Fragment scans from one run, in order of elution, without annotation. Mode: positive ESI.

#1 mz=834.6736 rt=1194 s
184.0734 999
185.0770 77
186.0778 42
389.3051 107
417.3361 187
418.3077 53
446.3394 26
649.5147 23
693.6191 23
834.6846 91

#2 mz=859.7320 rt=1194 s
184.0733 999
185.0768 266
186.0777 167
264.2686 139
604.6022 67
616.6026 470
617.6066 62
634.6131 426
635.6175 57
796.6664 284

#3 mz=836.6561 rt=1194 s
184.0733 999
262.2539 27
264.2683 62
265.2716 36
640.6313 40
652.5380 39
653.5447 364
658.6407 62
697.6138 86
820.6898 70

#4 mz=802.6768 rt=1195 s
184.0734 999
185.0769 122
313.2736 177
314.2771 122
369.3362 123
370.3397 129
608.5693 210
624.6198 94
625.6230 216
643.6335 125

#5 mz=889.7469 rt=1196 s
76.0763 88
103.0873 27
184.0731 204
264.2678 253
370.3683 36
604.6002 145
616.6027 999
618.6192 131
634.6133 924
796.6657 739

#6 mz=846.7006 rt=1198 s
60.0453 56
184.0734 718
282.2793 155
384.3864 39
617.6057 41
648.6289 133
661.6131 924
666.6393 999
684.6502 613
846.6904 85

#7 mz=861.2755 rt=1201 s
184.0734 999
185.0772 234
186.0777 158
389.3044 145
617.6058 311
635.6183 312
653.6548 114
675.6287 704
676.6330 587
797.6714 197

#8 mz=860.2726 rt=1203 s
184.0734 999
185.0768 224
186.0779 163
386.2784 33
389.3050 173
472.3568 41
634.6363 54
652.6503 75
675.6284 425
719.6335 72

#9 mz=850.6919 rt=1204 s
184.0734 973
264.2686 999
265.2727 43
278.2853 41
355.0693 30
470.3296 48
626.6240 235
628.6369 41
644.6339 119
832.6848 359

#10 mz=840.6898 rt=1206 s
184.0733 379
262.2529 398
276.2687 122
290.2842 118
630.6188 147
642.6183 999
644.6339 116
655.5660 600
660.6296 568
822.6832 186

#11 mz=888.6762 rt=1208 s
85.0766 454
131.0813 55
184.0734 999
264.2667 300
619.6247 299
703.6546 54
722.0840 59
781.6776 412
845.1841 53
888.6796 88

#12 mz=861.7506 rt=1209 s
184.0733 292
387.2897 183
388.2919 152
416.3257 60
474.3708 43
636.6290 681
637.6314 45
654.6400 999
655.6387 55
676.6318 533

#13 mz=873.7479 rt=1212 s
184.0735 999
185.0770 292
186.0779 192
264.2687 119
618.6183 51
630.6187 392
631.6213 39
648.6292 346
649.6332 38
810.6821 258

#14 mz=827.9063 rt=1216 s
184.0734 536
252.2686 81
264.2686 729
282.2791 58
384.3835 104
618.6185 189
630.6184 999
632.6339 115
648.6290 531
810.6817 165

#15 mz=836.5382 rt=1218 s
184.0734 110
264.2686 517
290.2841 197
384.3838 80
630.6185 328
644.6354 78
651.5349 999
656.6339 463
658.6500 77
674.6450 125

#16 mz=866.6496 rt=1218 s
86.0970 71
146.9819 111
184.0734 366
661.6107 32
681.5774 22
683.5967 172
807.5880 237
866.6534 999

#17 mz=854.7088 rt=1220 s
184.0734 418
264.2686 210
290.2842 477
384.3838 115
630.6181 171
644.6342 186
656.6344 999
658.6501 112
674.6448 550
836.6953 229

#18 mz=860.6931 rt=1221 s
184.0733 101
185.0771 15
387.2896 98
413.3057 9
474.3717 27
675.6285 178
680.6568 46
698.6671 29
719.6380 9
860.6956 999

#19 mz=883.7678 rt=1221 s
184.0735 999
185.0775 106
264.2687 313
292.3006 83
640.6384 246
658.6501 505
820.7022 509
821.7009 45
823.6782 39
824.5717 47

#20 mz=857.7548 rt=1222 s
184.0734 999
185.0770 115
264.2686 383
265.2725 28
614.6234 210
632.6343 555
633.6378 63
677.6610 73
794.6874 570
795.6920 58

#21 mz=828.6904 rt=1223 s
184.0734 999
185.0770 126
299.0623 32
355.0699 71
633.6328 50
650.6420 49
651.6472 302
668.6543 22
669.6584 159
690.6390 55

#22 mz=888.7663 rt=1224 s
89.1079 43
90.0919 153
184.0733 271
264.2687 190
265.2728 122
615.6288 139
632.6338 76
633.6379 395
703.6606 999
795.6899 474

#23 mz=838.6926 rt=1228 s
184.0734 139
264.2687 999
290.2843 81
292.3000 51
614.6234 138
632.6348 70
640.6398 127
653.5447 192
658.6498 226
820.6923 352

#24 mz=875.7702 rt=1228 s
184.0735 117
186.0778 27
355.0705 34
429.0867 28
650.6451 661
651.6492 36
668.6555 999
669.6559 41
689.6434 35
690.6483 448

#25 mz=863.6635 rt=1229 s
81.0706 24
184.0744 52
389.3052 439
390.3088 432
417.3372 30
418.3422 63
474.3726 105
475.3744 94
722.6517 57
863.6581 999

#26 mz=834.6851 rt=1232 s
184.0734 999
185.0771 88
313.2737 211
314.2770 228
397.3676 124
398.3710 195
399.3741 116
636.5988 96
637.6043 348
834.6860 204

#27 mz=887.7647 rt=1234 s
184.0734 595
185.0769 168
186.0777 93
264.2686 275
398.4017 54
632.6335 156
644.6342 999
646.6500 105
662.6445 885
824.6979 649

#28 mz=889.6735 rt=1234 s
184.0732 90
264.2682 74
634.6452 63
645.6382 132
646.6402 373
663.6478 124
664.6506 312
704.6614 163
826.7059 367
889.6753 999

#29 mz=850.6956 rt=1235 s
184.0734 246
264.2686 999
290.2842 125
355.0697 177
398.3986 151
632.6318 162
644.6340 917
646.6480 162
662.6430 173
670.6500 187

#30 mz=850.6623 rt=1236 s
184.0731 396
264.2688 919
290.2843 180
355.0684 260
644.6356 838
646.6461 153
662.6445 217
670.6475 276
791.5950 239
850.6671 999

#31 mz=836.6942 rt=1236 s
81.0706 18
95.0861 18
184.0734 44
341.3058 29
363.2900 21
389.3049 397
448.3548 105
651.5349 603
695.6337 27
836.6955 999

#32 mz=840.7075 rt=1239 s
184.0734 180
284.2947 133
302.3055 85
634.6501 999
635.6537 120
652.6608 715
653.6637 80
655.5662 288
660.6655 219
678.6756 161

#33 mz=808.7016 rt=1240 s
164.0082 70
184.0735 999
264.2686 246
265.2723 125
266.2755 37
612.6050 20
630.6239 131
648.6464 37
767.5879 42

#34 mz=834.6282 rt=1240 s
120.9664 20
164.0083 170
184.0735 999
185.0770 140
186.0780 55
264.2686 49
292.2999 22
355.0699 26
791.5932 121
834.6360 188

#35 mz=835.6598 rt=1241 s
120.9663 44
164.0084 335
184.0735 999
185.0771 181
186.0775 92
264.2688 148
265.2724 73
629.6411 44
792.5971 221
835.6528 701

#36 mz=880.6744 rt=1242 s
86.0970 59
146.9819 79
184.0734 999
697.6121 103
821.6026 171
880.6839 350

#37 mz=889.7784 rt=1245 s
184.0738 144
646.6469 22
664.6605 692
665.6510 21
682.6712 999
704.6633 174
831.5938 27

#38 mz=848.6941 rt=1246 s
184.0735 225
221.0845 92
239.0951 238
240.0957 69
241.0918 70
295.1034 139
297.1014 67
369.1220 76
663.6229 83
848.6993 999

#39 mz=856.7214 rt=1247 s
184.0734 999
264.2685 213
292.2997 344
384.3828 51
646.6497 168
658.6499 878
660.6661 104
676.6603 490
838.7130 170
856.7155 77

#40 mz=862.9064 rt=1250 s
184.0734 999
185.0770 193
186.0780 189
207.9982 128
389.3049 284
460.9501 50
474.3669 65
677.5458 68
677.6361 75
862.9037 362

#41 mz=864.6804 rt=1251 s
95.0863 102
184.0732 242
264.2686 421
391.3207 999
419.3518 346
474.3710 264
658.6489 462
676.6611 104
679.5588 154
684.6620 262

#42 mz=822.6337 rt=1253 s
66.8839 33
120.9670 74
127.9601 38
164.0085 501
184.0739 230
779.5948 426
822.6387 999

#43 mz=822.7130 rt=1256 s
164.0084 292
184.0738 70
264.2687 999
292.2998 759
630.6529 60
642.6557 522
644.6736 118
660.6656 243
779.5938 266
822.7120 582

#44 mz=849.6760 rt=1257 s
184.0734 999
185.0770 310
186.0778 192
187.0810 21
849.6824 909

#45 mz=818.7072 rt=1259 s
85.1021 30
184.0735 193
313.2749 69
369.3376 30
397.3681 999
621.6190 727
633.5755 35
722.7982 20

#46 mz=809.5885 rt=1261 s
164.0086 79
184.0735 999
185.0771 125
186.0777 29
264.2680 32
389.3109 41
390.3092 29
417.3352 31
722.1102 29
766.5817 72

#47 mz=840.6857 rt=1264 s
81.0706 27
184.0734 119
197.0810 40
207.9982 77
264.2687 284
341.3056 28
642.6572 82
655.5662 999
660.6660 162
822.7198 114

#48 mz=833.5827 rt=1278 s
184.0735 999
185.0774 113
186.0787 58
299.0617 79
300.0622 35
355.0699 198
356.0703 107
636.6331 41
648.5969 70
833.5790 171

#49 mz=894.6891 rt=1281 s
86.0973 139
100.0762 104
100.1126 999
146.9820 128
184.0735 825
207.9981 106
226.1075 247
711.6280 288
835.6183 421
894.6966 833

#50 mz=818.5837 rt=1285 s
184.0734 999
185.0769 49
186.0778 22
633.5819 583

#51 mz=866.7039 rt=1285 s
184.0737 999
197.0812 346
207.9982 145
312.8940 64
391.3219 267
393.3384 105
419.3547 92
476.3881 70
575.5026 82
681.5809 396

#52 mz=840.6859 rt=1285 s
109.1017 39
184.0735 79
197.0808 108
207.9986 50
339.2900 43
367.3210 247
395.3509 51
423.3822 43
474.3697 75
655.5664 999

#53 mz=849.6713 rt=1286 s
119.8502 29
184.0734 999
185.0766 318
186.0784 202
234.8720 35
355.0711 63
664.6271 65
722.6204 59
849.6737 686

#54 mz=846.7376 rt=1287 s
71.0864 25
75.0448 30
184.0735 999
185.0772 22
313.2738 82
397.3678 67
425.3989 473
649.6496 414
661.6129 100

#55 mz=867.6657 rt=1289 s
142.1112 59
184.0735 530
189.2425 66
207.9978 79
339.0904 65
391.3228 150
561.4346 87
567.7070 78
682.5856 327
867.6659 999

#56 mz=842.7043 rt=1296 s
81.0705 87
95.0860 114
184.0734 999
397.2927 116
420.3232 134
423.3834 501
425.3261 184
451.4147 131
523.4723 480
657.5772 181

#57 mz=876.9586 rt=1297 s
184.0734 999
185.0771 205
186.0778 70
691.6539 36

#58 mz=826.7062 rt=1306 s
81.0706 59
95.0862 66
109.1016 69
166.0626 57
181.0857 172
184.0733 999
209.0807 59
264.2697 61
629.6069 150
809.6786 47

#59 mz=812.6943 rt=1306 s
184.0734 785
185.0771 126
197.0812 140
207.9985 531
264.2693 128
339.2898 86
341.3053 289
423.3837 178
627.5351 999
632.6343 105

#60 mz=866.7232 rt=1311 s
116.1075 120
184.0733 595
207.9990 87
521.4569 999
551.5110 115
565.4822 114
593.5135 358
595.4774 90
681.5743 143
722.2756 96

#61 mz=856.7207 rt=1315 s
95.0861 59
184.0735 999
411.3107 103
425.3254 156
427.3056 56
441.3207 85
523.4746 57
537.4880 325
551.5048 102
856.7134 78

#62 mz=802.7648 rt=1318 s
184.0735 999
262.2531 408
264.2685 104
282.2786 38
310.3110 45
528.5148 190
546.5223 36
622.6097 53
687.6258 56
784.7555 75

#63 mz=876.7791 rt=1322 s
184.0735 808
185.0770 197
252.2687 58
264.2688 999
282.2793 102
292.2994 127
518.5328 70
530.5272 136
548.5402 886
691.6523 199

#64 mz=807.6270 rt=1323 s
95.0863 82
121.1019 33
149.1330 57
163.1486 25
184.0735 969
185.0773 117
197.0810 999
215.1797 28
237.1119 32
807.6323 246

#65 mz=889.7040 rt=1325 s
95.0862 54
135.1177 37
184.0734 999
185.0778 189
186.0785 65
197.0809 627
203.1775 36
382.7080 39
413.6742 43
889.6989 312

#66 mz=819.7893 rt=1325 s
184.0734 719
185.0771 123
282.2795 107
520.4436 98
547.4728 114
548.4749 229
563.5511 685
581.5611 128
591.5859 65
634.5847 999

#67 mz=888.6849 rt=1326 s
184.0734 999
185.0771 198
186.0783 39
703.6613 40

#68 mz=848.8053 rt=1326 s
184.0736 999
185.0766 183
239.2379 92
264.2695 215
282.2768 48
320.1021 48
389.9781 53
663.6192 297
722.3054 79
830.7781 66

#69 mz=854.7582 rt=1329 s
81.0706 43
95.0862 72
109.1017 74
184.0732 664
264.2688 52
313.2735 999
507.4581 201
581.4911 391
819.7203 127
837.7260 48

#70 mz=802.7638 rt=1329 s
184.0734 999
262.2528 488
264.2686 93
280.2639 52
366.3721 71
367.3209 50
518.4935 270
546.5266 86
622.6094 61
687.6281 75

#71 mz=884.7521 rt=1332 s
95.0861 91
184.0734 999
425.3223 87
439.3412 164
453.3571 149
537.4885 259
551.5035 124
565.5203 215
699.5336 79
884.7420 90

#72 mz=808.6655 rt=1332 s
184.0734 999
207.9978 41
264.2686 127
625.5155 34
630.6152 108
648.6232 29

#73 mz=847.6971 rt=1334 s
184.0735 999
185.0772 108
563.5676 39
591.5983 93
609.6095 40
661.6127 23
662.6172 416
829.8207 41
847.7025 81

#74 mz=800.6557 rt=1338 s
56.9279 34
184.0733 999
264.2694 161
307.2792 46
409.3738 39
602.5878 252
620.5994 154
714.6575 38
722.0819 63
790.6160 37

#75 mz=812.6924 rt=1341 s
184.0735 829
207.9984 745
262.2530 163
264.2690 776
341.3063 334
423.3835 113
530.5304 247
605.5472 64
627.5352 999
632.6288 129

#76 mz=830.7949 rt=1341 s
184.0734 999
262.2533 140
264.2687 633
313.2741 47
338.3426 73
366.3732 117
367.3208 111
528.5190 74
530.5300 261
812.7843 122

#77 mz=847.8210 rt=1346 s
184.0735 999
185.0772 97
282.2791 63
547.4706 70
548.4759 132
563.5506 225
575.5010 74
576.5065 188
591.5821 446
662.6165 480

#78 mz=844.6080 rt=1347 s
184.0735 999
203.1797 85
269.2264 60
287.2364 80
313.2733 40
523.4723 345
571.4728 92
577.5184 100
599.5045 58
659.5963 162

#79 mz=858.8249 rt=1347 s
95.0861 54
109.1015 41
184.0734 999
207.9984 156
239.2371 291
264.2685 323
282.2794 38
561.4868 33
590.5889 82
673.5123 41

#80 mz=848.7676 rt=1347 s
184.0736 892
185.0773 235
548.4751 258
563.5463 235
564.5568 509
576.5091 466
577.5067 476
591.5807 457
592.5867 999
663.6234 594

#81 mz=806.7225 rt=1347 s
184.0735 999
509.4568 104
533.4556 33
535.4734 89
547.4723 32
549.4862 39
550.5551 123
561.4863 32
578.5893 29
788.7805 40

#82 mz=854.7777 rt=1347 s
69.0706 97
85.8757 45
86.0970 443
104.1075 999
115.9471 39
174.1156 41
184.0732 594
369.9236 50
603.5341 52
850.8378 56

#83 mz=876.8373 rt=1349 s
184.0731 999
185.0775 122
186.0778 99
239.2373 687
264.2683 885
355.0697 112
577.5197 254
590.5846 145
691.6483 318
722.2208 105

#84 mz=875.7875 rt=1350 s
65.9139 23
95.0865 21
184.0735 999
185.0769 173
575.4939 45
690.6468 548
858.8929 28

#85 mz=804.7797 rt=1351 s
184.0735 403
252.2687 66
264.2686 999
282.2794 117
490.4952 31
502.5010 111
520.5094 614
548.5408 232
619.5640 27
689.6422 99

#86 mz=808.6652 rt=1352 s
184.0735 999
264.2692 126
265.2726 20
630.6142 135

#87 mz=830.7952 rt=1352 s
184.0734 999
250.2534 31
262.2528 510
264.2691 357
528.5129 95
530.5278 35
546.5248 481
548.5404 260
574.5556 93
650.6431 30

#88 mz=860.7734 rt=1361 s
184.0736 999
185.0766 32
207.9984 81
561.4885 345
563.5047 264
575.5034 297
587.5026 114
589.5204 231
601.5194 149
675.6290 290

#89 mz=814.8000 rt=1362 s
184.0734 869
185.0771 66
264.2686 999
292.3000 95
308.2952 50
423.3847 34
530.5292 448
558.5628 60
629.5480 139
814.8104 149

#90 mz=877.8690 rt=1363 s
264.2690 999
274.9703 53
292.2980 58
344.4107 63
372.4327 54
530.5303 604
590.1312 57
722.4348 86
722.5447 71
814.8004 924

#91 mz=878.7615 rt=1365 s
174.8810 51
184.0741 95
242.2857 62
264.2675 115
265.2721 94
530.5287 75
549.3378 75
621.4891 999
722.9371 70
815.7991 133

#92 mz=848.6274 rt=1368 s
122.0275 23
184.0733 30
239.2368 24
265.2523 37
549.4880 999
551.5023 23
575.5037 664
577.5190 724
603.5342 132
663.6202 22

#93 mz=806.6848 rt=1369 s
184.0735 999
264.2690 335
550.5570 35
626.6237 80
644.6337 46
806.6916 115

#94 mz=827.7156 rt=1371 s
74.9988 62
101.8795 68
117.0290 62
146.9478 70
184.0737 999
222.1998 78
264.2701 120
631.6199 303
649.6336 155
722.3975 134

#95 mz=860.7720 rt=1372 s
184.0734 999
207.9984 120
245.2263 22
561.4868 108
563.5054 268
575.5020 139
587.5054 44
589.5184 113
675.5270 23
675.6301 352

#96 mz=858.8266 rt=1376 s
184.0734 999
207.9984 545
262.2527 121
264.2696 84
292.3003 36
574.5545 183
576.5712 86
651.5303 40
673.5112 129
673.6152 57

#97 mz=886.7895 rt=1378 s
184.0734 999
203.1789 122
269.2253 114
287.2368 138
313.2737 85
327.2899 70
420.4214 74
565.5194 714
599.5034 143
613.5172 114

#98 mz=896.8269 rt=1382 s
86.0971 273
87.0811 102
104.1074 999
184.0740 133
207.9984 336
313.2742 237
388.2201 66
537.4866 113
551.5052 121
599.5019 131

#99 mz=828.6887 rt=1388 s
176.9714 56
184.0732 999
264.2682 124
554.5132 68
630.6196 467
648.6280 382
651.4434 57

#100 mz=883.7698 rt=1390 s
76.0766 106
203.1801 126
269.2258 210
287.2367 999
341.3052 101
579.5343 467
599.5045 105
626.5208 93
627.5334 107
883.7706 263

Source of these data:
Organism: Mus musculus
Acquired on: Q Exactive
This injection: material: whole brain; extract: chloroform lipid extract, 3x diluted; genotype: wild type
Title: MetaboLights MTBLS378 - GNPS FDR-controlled metabolite annotation for high-resolution imaging mass spectrometry imaging MS (LC-MS assay)
Tags: GNPS Metabolomics MetaboLights
MassIVE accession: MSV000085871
